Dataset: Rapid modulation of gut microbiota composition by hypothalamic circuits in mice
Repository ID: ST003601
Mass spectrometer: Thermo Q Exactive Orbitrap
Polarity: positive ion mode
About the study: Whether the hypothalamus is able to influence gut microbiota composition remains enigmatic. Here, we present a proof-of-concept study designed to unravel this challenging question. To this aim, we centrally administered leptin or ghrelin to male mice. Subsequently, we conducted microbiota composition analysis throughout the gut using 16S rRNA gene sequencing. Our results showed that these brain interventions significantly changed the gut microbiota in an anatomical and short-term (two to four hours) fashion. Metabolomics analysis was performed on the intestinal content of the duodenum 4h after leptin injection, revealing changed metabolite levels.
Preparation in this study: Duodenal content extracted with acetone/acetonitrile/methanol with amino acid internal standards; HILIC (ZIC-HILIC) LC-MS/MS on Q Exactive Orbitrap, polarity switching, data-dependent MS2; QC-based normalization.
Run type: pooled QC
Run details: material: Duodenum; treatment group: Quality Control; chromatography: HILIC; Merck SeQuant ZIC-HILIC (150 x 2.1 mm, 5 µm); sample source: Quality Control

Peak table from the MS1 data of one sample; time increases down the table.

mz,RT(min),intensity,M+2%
347.2284,16.83,3.3e5,-
61.0287,16.83,3.1e5,-
132.0989,16.83,1.9e5,-
285.1190,16.83,8.9e4,-
285.6655,16.83,8.1e4,-
171.1127,16.83,6.0e4,-
292.2018,16.83,4.7e4,-
242.1497,16.83,4.6e4,-
105.0740,16.83,4.6e4,-
127.0503,16.83,4.5e4,-
124.0428,16.83,4.2e4,-
214.6468,16.89,1.1e6,-
242.6416,16.89,5.1e5,-
333.2128,16.89,2.4e5,-
83.0395,16.89,1.5e5,-
414.2454,16.89,1.5e5,-
373.2188,16.89,1.4e5,-
186.1236,16.89,1.3e5,-
128.1070,16.89,1.1e5,-
288.2277,16.89,7.8e4,-
343.2332,16.89,7.7e4,-
592.3064,16.89,7.4e4,-
341.2180,16.89,4.9e4,-
154.0861,16.89,4.3e4,-
272.1713,16.94,8.0e5,-
129.1022,16.94,4.7e5,-
137.1034,16.94,4.6e5,-
343.2082,16.94,4.6e5,-
148.1098,16.94,4.2e5,-
160.0967,16.94,3.3e5,-
260.1715,16.94,3.2e5,-
129.0658,16.94,3.1e5,-
187.1803,16.94,3.0e5,-
146.1652,16.94,2.8e5,-
169.0943,16.94,2.5e5,-
216.2069,16.94,2.4e5,-
191.0765,16.94,2.2e5,-
154.1235,16.94,1.9e5,-
152.0220,16.94,1.9e5,-
347.1371,16.94,1.8e5,-
247.0373,16.94,1.4e5,-
342.1769,16.94,1.1e5,-
114.0757,16.94,9.6e4,-
312.1774,16.94,7.5e4,-
167.0824,16.94,5.9e4,-
209.1032,16.94,5.8e4,-
228.1705,16.94,4.8e4,-
154.0974,16.94,4.1e4,-
136.0481,16.99,1.0e6,5
232.1653,16.99,7.8e5,-
84.0808,16.99,6.8e5,-
67.0418,16.99,4.1e5,-
83.0582,16.99,3.8e5,-
276.1913,16.99,1.9e5,-
462.2665,16.99,1.8e5,-
386.2392,16.99,1.5e5,-
114.0911,16.99,1.5e5,-
560.3401,16.99,1.3e5,-
110.0599,16.99,9.4e4,-
90.0943,16.99,5.3e4,-
123.0993,16.99,4.8e4,-
159.1239,16.99,4.4e4,-
369.2492,17.05,7.0e5,-
310.1758,17.05,1.7e5,-
288.6659,17.05,8.2e4,-
786.5982,17.05,3.9e4,-
79.9897,17.10,1.6e6,-
246.1810,17.10,1.5e6,-
162.1124,17.10,8.5e5,-
258.1097,17.10,1.7e5,-
173.1284,17.10,1.7e5,-
160.1332,17.10,1.5e5,-
361.2188,17.10,1.1e5,-
506.3008,17.10,9.9e4,-
128.1433,17.10,4.0e4,-
205.1546,17.15,3.9e5,-
123.5942,17.15,3.2e5,-
241.1292,17.15,2.0e5,-
290.1819,17.15,1.3e5,-
249.0955,17.15,1.1e5,-
650.3812,17.15,5.9e4,-
257.1241,17.21,1.0e6,-
123.0552,17.21,9.5e5,-
329.1928,17.21,3.2e5,-
475.2412,17.21,2.4e5,-
279.1061,17.21,1.9e5,-
114.0996,17.21,1.8e5,-
430.2656,17.21,8.5e4,-
92.0368,17.21,4.0e4,-
89.0709,17.26,1.8e5,-
83.0809,17.26,1.3e5,-
214.2527,17.26,4.0e4,-
597.8523,17.26,3.8e4,-
128.0706,17.32,1.2e6,-
268.1037,17.32,7.1e5,-
260.1966,17.32,6.6e5,-
115.0865,17.32,6.5e5,-
244.1654,17.32,2.4e5,-
134.1004,17.32,2.4e5,-
345.2129,17.32,2.2e5,-
